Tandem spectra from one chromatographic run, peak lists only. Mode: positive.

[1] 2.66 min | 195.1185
strong (>30%): 136.047 195.120
medium (5-30%): 58.065 135.044
weak (<5%): 52.073 59.069 111.119 154.158

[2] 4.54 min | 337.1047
strong (>30%): 337.105
medium (5-30%): 64.978 194.816 268.785

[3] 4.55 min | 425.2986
strong (>30%): 425.298
medium (5-30%): 90.977 393.273
weak (<5%): 60.017

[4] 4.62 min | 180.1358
strong (>30%): 56.965 116.002
medium (5-30%): 97.991 113.963 134.012
weak (<5%): 111.840 116.972 131.974 155.975

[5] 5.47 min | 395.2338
strong (>30%): 336.251 395.234
medium (5-30%): 50.060 194.115 208.130 318.240 384.912

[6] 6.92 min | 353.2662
strong (>30%): 353.266
medium (5-30%): 80.948 90.977 118.554 245.693
weak (<5%): 54.649

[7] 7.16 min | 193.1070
strong (>30%): 81.019 94.026 150.089
weak (<5%): 154.086

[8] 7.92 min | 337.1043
strong (>30%): 64.978 337.104
medium (5-30%): 101.061 192.794 200.951 330.746
weak (<5%): 148.987

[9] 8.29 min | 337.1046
strong (>30%): 64.978 337.105
medium (5-30%): 111.115 192.825 200.952 257.020
weak (<5%): 85.073

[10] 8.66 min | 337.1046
strong (>30%): 64.978 337.103
medium (5-30%): 200.952
weak (<5%): 54.050 82.082 179.850

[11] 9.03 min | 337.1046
strong (>30%): 64.978 337.103
medium (5-30%): 200.952
weak (<5%): 61.904 166.203 265.921

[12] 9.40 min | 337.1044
strong (>30%): 64.978 337.104
medium (5-30%): 75.084 95.105 120.976 157.998 178.216 200.951 274.818 298.082

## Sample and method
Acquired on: Q Exactive
Run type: blank
Method: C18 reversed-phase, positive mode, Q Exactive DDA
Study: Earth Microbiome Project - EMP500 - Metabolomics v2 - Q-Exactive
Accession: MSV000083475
